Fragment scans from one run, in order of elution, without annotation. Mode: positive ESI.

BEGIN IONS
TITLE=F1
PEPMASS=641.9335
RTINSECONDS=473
87.0433 130
99.0829 112
101.9905 146
111.1151 144
117.0907 361
118.0901 173
175.1372 292
186.1235 138
201.1060 120
201.1540 110
208.0587 108
229.1710 114
250.1322 122
261.1078 160
273.1759 199
288.1667 154
314.2009 136
317.1929 102
331.1565 126
360.7520 99
366.1342 97
384.1197 114
476.3668 142
545.8767 104
569.9180 99
630.9452 272
638.9824 106
639.4187 792
639.9174 999
639.9719 112
640.4105 213
641.9365 887
END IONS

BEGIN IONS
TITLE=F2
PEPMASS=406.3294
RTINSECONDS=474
89.0582 97
94.0224 123
97.0972 120
166.9105 117
171.1444 170
206.1589 73
221.1694 155
244.8433 129
257.1935 88
261.1188 190
262.1111 149
265.1584 94
267.1532 108
271.2635 44
283.2535 129
288.0385 144
292.1154 111
296.1047 149
305.2368 56
322.7551 170
335.2356 117
337.1041 211
338.1050 152
352.3727 111
358.2376 120
360.3245 316
361.1940 135
361.3288 105
365.1425 97
369.2756 146
389.1118 108
391.0320 100
391.3505 117
404.1656 105
404.2493 161
406.3354 999
END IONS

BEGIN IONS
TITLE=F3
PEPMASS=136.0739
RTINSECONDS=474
95.0607 248
109.0790 318
120.0023 219
136.0752 999
END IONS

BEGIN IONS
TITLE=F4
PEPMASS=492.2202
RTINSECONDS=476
165.0533 119
172.0981 204
201.1200 145
217.0788 181
221.1401 145
240.0848 168
251.1266 145
254.0990 712
255.1030 333
261.1066 999
262.1138 323
266.1336 168
267.1628 142
274.9497 125
283.1562 155
285.0496 125
295.9300 171
303.1144 145
329.2017 165
337.0983 162
338.1209 188
354.9223 145
381.3655 148
407.3089 142
418.7354 231
427.2938 148
428.1244 162
438.3374 125
445.3206 165
446.3701 129
447.2400 139
476.4463 145
485.8469 185
489.8166 135
490.3535 129
492.2264 165
END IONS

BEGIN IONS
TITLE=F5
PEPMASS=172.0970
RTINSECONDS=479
113.0705 270
114.0939 999
116.9853 824
151.8961 697
155.0834 840
172.1000 840
END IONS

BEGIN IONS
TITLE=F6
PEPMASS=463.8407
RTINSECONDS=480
115.1119 395
117.0885 333
121.0761 402
127.1110 319
147.1144 402
160.1276 319
165.0916 298
170.0561 368
172.0975 999
173.1543 368
177.0623 444
201.1697 611
207.1217 298
233.0757 312
234.0802 472
236.0874 381
243.2851 319
249.2020 409
251.1265 319
253.1312 354
254.0956 659
267.1594 368
269.1943 354
270.9521 465
285.2610 409
291.2220 479
337.2768 375
406.3142 319
427.1703 333
427.3597 326
428.3518 389
429.2727 340
444.2176 541
444.3475 312
445.3730 721
461.1884 312
END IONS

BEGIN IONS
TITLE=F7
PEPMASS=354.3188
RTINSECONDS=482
77.0021 359
89.0562 295
99.0602 424
107.0534 424
111.0584 259
112.0411 438
113.0798 352
113.1022 496
117.0757 252
120.9887 417
121.0981 244
129.0777 309
131.0891 388
147.0840 453
154.1687 431
163.0771 280
163.1076 302
170.1547 288
172.0975 316
181.1600 359
202.0685 288
249.2492 331
254.1636 331
281.1024 266
293.2614 266
328.8231 288
331.3001 999
331.3479 244
332.3031 726
334.1623 302
335.2207 395
338.1319 374
338.6841 280
339.2479 460
352.3177 388
354.3187 920
END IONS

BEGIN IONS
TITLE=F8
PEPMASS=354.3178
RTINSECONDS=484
93.0398 304
99.0601 249
100.0579 244
113.0762 216
114.0916 235
117.0734 267
123.1147 424
127.0571 258
131.0876 331
139.8347 235
142.1270 272
147.0854 230
163.0770 216
165.1707 368
209.1869 281
209.2444 226
213.1217 276
225.1224 212
241.1300 235
241.1578 235
253.2923 262
265.1967 226
274.2411 212
287.2455 235
292.1624 230
295.2793 267
306.1817 226
313.2893 382
321.3130 290
331.3020 999
332.3026 543
333.3156 267
338.3390 230
349.3182 207
350.3446 322
354.3210 774
END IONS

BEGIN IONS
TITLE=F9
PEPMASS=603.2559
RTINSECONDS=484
80.9472 80
89.0561 77
131.0775 101
172.0947 115
186.0330 79
204.1309 90
207.1330 93
210.9244 77
211.8494 152
216.0867 79
233.2305 112
234.8669 99
240.0815 93
242.9116 80
259.0936 86
261.1131 359
262.1202 102
263.1209 86
265.1741 212
276.2697 93
300.1204 146
308.1050 91
309.1109 99
337.1048 135
365.1362 999
366.1399 90
367.1420 145
399.3309 88
447.3362 90
502.9895 99
503.3151 112
529.3303 88
531.3770 101
563.5178 110
601.3843 101
601.4260 95
END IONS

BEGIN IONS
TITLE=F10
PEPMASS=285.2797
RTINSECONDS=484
83.0862 639
111.1148 852
119.0891 999
145.1220 721
149.1348 803
150.9711 786
155.0511 753
168.9249 197
182.0976 753
210.1945 622
214.9484 360
216.9234 655
219.9942 770
230.2252 737
249.1454 950
261.8917 639
266.9870 655
282.9385 639
283.0054 229
285.2823 819
END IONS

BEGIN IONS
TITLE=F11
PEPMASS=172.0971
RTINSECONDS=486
112.0746 639
172.0993 999
END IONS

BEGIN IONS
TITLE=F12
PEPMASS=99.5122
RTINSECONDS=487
97.0109 999
98.0102 636
END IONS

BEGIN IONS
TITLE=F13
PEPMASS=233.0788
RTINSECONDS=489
88.0739 43
112.0706 53
137.1047 36
138.0539 39
152.9393 44
164.1071 36
165.0100 32
172.0959 76
186.1174 52
191.9065 45
192.1187 61
204.0829 65
229.2341 47
233.0786 999
END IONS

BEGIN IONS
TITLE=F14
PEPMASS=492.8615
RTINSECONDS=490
81.0296 178
83.0374 145
87.0470 160
115.1115 493
172.0961 198
173.1532 634
185.1342 145
214.1533 168
232.1893 188
241.1983 143
243.1764 373
253.1314 153
254.0890 315
261.1098 999
262.1103 265
265.1764 130
272.1988 260
272.7060 130
281.1406 148
291.1510 140
330.2451 155
330.7367 138
337.1034 155
339.2224 135
371.2418 138
384.2403 135
387.2353 143
455.2603 128
482.3606 215
484.3627 135
484.8308 138
490.2920 150
492.8664 155
END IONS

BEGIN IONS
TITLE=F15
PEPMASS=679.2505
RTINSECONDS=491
99.0800 39
115.0721 32
117.0894 70
143.1102 43
157.1279 52
196.0212 45
199.1316 33
204.1583 41
205.1467 49
212.1248 34
229.1439 40
231.1587 46
233.0827 44
233.1823 51
262.1156 64
314.6802 50
328.1386 39
337.0070 48
337.1065 469
338.1089 86
339.1126 42
350.2633 57
365.1356 999
366.1069 39
366.1418 157
367.1394 33
367.8823 33
407.2971 57
435.3125 35
436.7614 39
460.1264 36
633.4507 39
659.4525 37
675.4782 33
677.4299 41
677.4742 66
END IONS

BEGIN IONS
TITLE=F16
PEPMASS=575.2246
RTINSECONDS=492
106.0356 111
132.1041 78
154.9672 99
167.0749 92
189.1431 89
193.9695 124
232.8910 99
233.0778 212
260.0966 104
261.1094 736
262.1131 143
262.1383 120
315.8699 77
319.0119 97
323.0372 87
333.1602 75
335.1190 73
337.1037 999
337.1541 155
337.3282 80
338.1082 226
339.1088 80
339.1192 77
348.3682 85
365.1339 380
366.1435 125
399.2442 117
434.3134 82
435.3333 75
446.7611 87
459.3165 78
531.0021 90
572.7549 85
573.0833 78
573.4247 85
573.4974 82
END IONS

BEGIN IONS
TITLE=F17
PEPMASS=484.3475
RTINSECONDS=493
81.0299 999
101.0908 362
115.0771 731
115.1141 833
116.1202 355
117.0777 456
117.0937 470
130.0938 442
133.0723 485
172.0970 717
173.1519 854
174.1569 463
175.1389 405
185.1366 398
214.1527 746
232.1994 369
242.1500 405
243.1846 456
254.1019 391
261.1074 405
265.1386 362
268.1709 369
271.2729 500
272.2004 376
276.1145 391
278.1799 413
282.1299 348
335.3079 384
337.1059 637
337.1526 442
376.3307 355
427.3021 362
428.3134 340
438.3538 413
452.3799 405
481.8014 340
END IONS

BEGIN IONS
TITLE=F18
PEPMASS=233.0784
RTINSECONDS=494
75.0001 50
79.1046 78
87.0442 94
111.0205 32
124.0895 63
140.0770 67
141.0860 24
160.0847 41
162.8866 6
172.0989 119
173.0978 43
175.1125 51
176.1084 76
190.0955 65
190.9078 43
192.1184 60
192.1377 42
193.0703 16
216.1101 58
226.1288 53
233.0792 999
END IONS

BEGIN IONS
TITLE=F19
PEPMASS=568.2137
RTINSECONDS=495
115.0750 176
125.1349 146
144.1155 193
162.0960 153
172.0987 368
173.1423 176
197.2198 166
218.0524 163
233.0849 206
239.2383 146
241.1363 136
252.8813 212
253.1343 139
254.0981 289
260.0419 156
265.1516 176
271.2631 169
289.1493 176
305.1564 163
308.1506 173
329.2520 163
335.2133 156
337.0431 166
337.1063 999
337.1599 163
338.1060 757
338.1541 146
341.3052 153
355.2443 176
365.1464 156
369.1911 139
481.2037 159
509.2608 166
552.1172 139
565.5542 153
566.3772 146
END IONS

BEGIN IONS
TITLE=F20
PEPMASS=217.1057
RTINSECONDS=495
94.0687 282
152.8261 220
158.0762 198
163.0974 203
175.0021 130
175.0995 316
177.1205 203
191.1195 124
200.1033 181
217.1062 999
END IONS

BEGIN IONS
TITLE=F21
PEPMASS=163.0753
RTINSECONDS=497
96.9385 538
101.0569 307
105.0332 999
135.0614 375
135.0914 403
136.0521 288
163.0735 653
END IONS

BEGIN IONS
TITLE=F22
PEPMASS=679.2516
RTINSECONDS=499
101.0610 96
103.0413 127
117.0906 149
175.1323 255
183.2130 92
219.0961 86
235.0928 86
273.0345 113
282.2939 84
292.2139 82
311.2895 88
322.6586 113
329.0107 96
335.2173 86
336.1462 123
337.1052 631
338.1073 97
362.2677 94
365.1361 999
366.1374 197
367.1724 109
371.2151 92
380.2173 121
396.3495 96
396.9791 113
415.2319 82
449.2102 82
455.2011 84
490.4198 90
523.3741 92
539.3039 86
581.4331 137
586.6993 84
676.4551 131
677.4794 147
677.6140 92
END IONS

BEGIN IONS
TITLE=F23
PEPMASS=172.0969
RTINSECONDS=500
87.0414 601
92.0473 378
103.0898 49
105.9128 49
110.0258 679
112.0791 659
112.1422 194
139.0719 582
154.9993 495
172.0992 999
END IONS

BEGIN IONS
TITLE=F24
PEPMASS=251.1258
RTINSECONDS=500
115.9705 79
133.9754 27
137.0768 99
140.1102 171
148.0759 106
149.0622 55
170.1082 168
179.0469 171
179.1028 171
192.0884 127
195.0759 168
206.0503 168
210.1373 123
224.1067 168
233.1095 116
235.1386 171
236.1274 127
251.1278 999
END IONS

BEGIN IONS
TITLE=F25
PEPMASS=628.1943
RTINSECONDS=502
149.0426 97
168.0580 91
173.1556 101
207.0292 226
223.0627 429
225.0471 246
228.1668 92
245.1918 92
250.9713 91
261.1132 116
266.8867 139
267.0010 121
281.0513 284
282.0536 99
283.0259 180
285.0101 322
286.0092 134
287.0081 164
297.0749 124
298.0768 130
299.0584 324
300.0673 97
339.0287 94
342.0234 168
355.0713 730
356.0737 192
359.0287 129
360.0234 142
360.1442 97
371.1005 999
372.1019 287
373.1014 272
429.0954 215
430.1068 101
445.1142 269
447.1088 112
END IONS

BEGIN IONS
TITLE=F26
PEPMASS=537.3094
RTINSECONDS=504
113.1338 204
124.9437 190
185.1150 129
185.8840 184
203.0587 129
224.0826 143
231.0587 150
238.1662 221
254.0905 156
261.1185 204
289.1121 187
297.1692 133
299.1707 129
303.1523 129
310.3288 122
321.1458 207
321.2491 133
321.7232 153
337.1070 639
356.2005 139
456.3041 160
470.3708 160
470.9703 163
476.4312 190
480.2229 122
493.3295 126
495.3099 214
511.2413 150
518.2963 177
523.4100 143
531.3544 150
533.9791 136
535.3885 200
535.5271 122
535.6758 248
537.3110 999
END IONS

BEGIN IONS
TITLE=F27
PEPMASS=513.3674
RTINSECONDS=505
75.9588 195
81.0324 482
101.0947 264
115.1092 589
115.1431 195
116.1116 230
117.0898 551
131.0934 241
133.0974 203
157.1550 218
166.0892 234
172.1104 234
173.1552 999
174.1587 299
186.1143 203
214.1519 475
218.0933 207
231.1952 230
233.0808 253
233.1774 203
243.1775 463
266.8830 226
267.1539 203
272.2077 241
273.1983 291
277.1659 276
290.2386 264
301.2183 528
311.2258 199
329.0173 237
338.0912 203
369.2642 245
427.2910 264
434.7021 230
457.2556 218
511.1555 210
END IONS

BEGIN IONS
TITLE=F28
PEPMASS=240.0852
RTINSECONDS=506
101.9785 310
105.0319 734
106.0458 202
117.0894 658
125.0951 354
126.1022 354
131.0573 272
133.0909 303
137.1281 335
147.1050 373
151.1474 303
156.9461 259
158.0464 209
163.0755 645
164.0764 999
168.0787 310
171.0924 259
172.0964 727
197.1000 70
198.2237 209
240.0859 107
END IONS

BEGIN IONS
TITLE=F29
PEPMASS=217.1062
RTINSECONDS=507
87.0415 165
90.9728 292
116.0454 282
148.9361 324
158.0539 186
159.0915 207
161.0146 308
199.1120 186
200.0741 234
217.1085 999
END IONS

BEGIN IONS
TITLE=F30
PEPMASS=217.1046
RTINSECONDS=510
80.9491 249
90.9790 227
153.9418 145
158.9701 171
159.0955 130
175.0840 163
200.0755 89
215.1267 119
217.1080 999
END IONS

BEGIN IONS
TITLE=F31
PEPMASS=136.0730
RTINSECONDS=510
135.0768 232
135.0926 253
136.0407 240
136.0720 999
136.1126 174
END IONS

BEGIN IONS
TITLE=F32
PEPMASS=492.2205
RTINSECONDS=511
147.0978 203
151.0839 200
172.0945 396
188.1765 182
194.0860 127
204.0718 124
233.0732 160
235.1174 236
236.1459 200
248.2148 138
251.1238 142
254.0970 461
255.1011 229
256.0947 145
261.1080 999
262.8746 164
263.8134 124
270.0566 171
281.1728 207
283.1566 178
310.8269 142
312.1427 142
319.0193 131
337.1030 261
351.2168 178
375.2253 243
394.8155 127
408.2650 153
409.3222 189
427.1547 134
443.3975 131
463.1469 124
467.2549 261
470.7727 124
489.2761 160
490.3189 233
END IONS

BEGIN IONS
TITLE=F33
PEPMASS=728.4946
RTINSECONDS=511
117.0902 152
175.1311 136
177.0758 180
184.8904 131
211.2369 131
215.1472 283
233.1746 211
244.1651 147
247.0884 124
254.1068 129
273.1793 115
284.8099 131
291.2089 171
302.1982 150
303.2221 136
331.2181 124
337.1068 290
338.1064 379
360.2350 136
375.1769 164
390.2776 122
402.2614 122
429.2899 119
480.9734 131
483.1998 122
542.1429 126
559.3500 131
596.0601 122
645.6591 131
677.9405 147
686.4412 117
718.0007 138
726.0165 199
726.4818 232
726.9634 154
728.4969 999
END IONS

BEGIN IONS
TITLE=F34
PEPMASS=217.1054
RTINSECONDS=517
90.9760 146
94.0649 141
113.1339 37
139.0414 112
144.0822 138
155.0463 115
164.8618 14
175.1022 121
188.1163 103
217.1050 999
END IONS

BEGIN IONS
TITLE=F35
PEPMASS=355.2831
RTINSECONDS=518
85.0992 154
88.0740 85
98.0556 85
111.1129 31
112.1170 74
123.1150 110
165.1633 105
177.1154 110
197.0609 123
240.1343 146
247.8358 39
271.1947 87
273.2252 141
277.2525 85
282.1904 113
285.2144 95
293.2140 116
295.1338 141
312.3147 33
331.3012 92
332.0941 85
336.2702 98
339.2225 136
350.2188 59
353.0559 90
353.1830 105
353.2315 72
353.2689 82
353.3516 293
353.4034 110
355.2837 999
END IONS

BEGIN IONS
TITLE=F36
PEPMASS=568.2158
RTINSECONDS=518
89.0582 128
90.0573 123
90.9728 118
101.0930 130
115.1121 142
133.0840 132
145.1223 113
158.0814 111
172.0959 128
175.1313 116
185.1342 104
202.0969 139
204.0603 139
233.1854 106
243.1724 128
252.1424 111
254.1005 430
261.1056 335
285.2781 104
299.1573 104
323.2017 120
325.0774 106
327.7570 120
330.2200 113
337.1032 999
338.1099 527
339.1859 113
366.7926 111
387.2981 149
387.7951 161
450.9481 106
487.0136 106
538.3625 146
565.3819 116
566.2643 113
566.3779 113
END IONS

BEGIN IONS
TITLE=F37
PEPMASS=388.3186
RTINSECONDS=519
80.9563 140
107.9678 137
127.1448 195
129.1298 168
136.0754 254
149.0212 332
175.1102 328
183.0301 199
184.8935 242
186.1066 164
188.0919 215
190.9054 121
207.1420 230
214.1567 172
252.8753 191
260.9503 140
261.1074 176
268.1257 144
274.8115 133
279.2291 94
286.1519 144
301.2138 172
305.1568 207
331.2035 121
342.3091 472
346.9411 261
348.2607 156
357.0495 133
360.8313 187
361.0957 199
371.2228 316
379.3727 254
380.1050 105
386.2892 176
386.3791 98
388.3168 999
END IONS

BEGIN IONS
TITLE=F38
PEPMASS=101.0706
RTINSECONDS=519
101.0704 999
101.0865 222
101.1190 315
END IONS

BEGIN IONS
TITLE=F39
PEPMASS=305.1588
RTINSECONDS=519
80.9509 107
112.8529 166
113.0642 233
119.0850 133
127.0730 146
164.9130 213
189.1622 146
217.8853 40
218.1818 80
223.0929 143
248.0268 97
253.1473 180
265.1454 123
266.1338 127
269.2305 200
285.2781 180
288.1228 150
289.1361 130
303.1315 140
303.1769 213
305.1576 999
END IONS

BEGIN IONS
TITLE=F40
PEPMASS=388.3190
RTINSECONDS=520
90.9766 137
97.1031 140
107.0494 249
110.8846 84
147.0543 133
149.0226 168
155.0563 105
184.8881 116
212.0872 112
219.0255 214
235.7854 175
247.1320 46
252.8785 140
274.1066 210
284.1141 137
285.8123 123
290.0936 91
297.8486 60
315.1319 154
323.1838 161
339.3799 221
340.3476 165
342.3094 168
343.3066 144
344.1729 116
346.1786 74
348.1494 126
349.0626 81
371.2289 389
373.0715 126
384.8447 119
386.1173 154
388.3208 999
END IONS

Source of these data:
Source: Homo sapiens
Mass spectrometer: maXis (Bruker Daltonics maXis series)
Preparation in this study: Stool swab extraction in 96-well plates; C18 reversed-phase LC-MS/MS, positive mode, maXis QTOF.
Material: human stool
Project: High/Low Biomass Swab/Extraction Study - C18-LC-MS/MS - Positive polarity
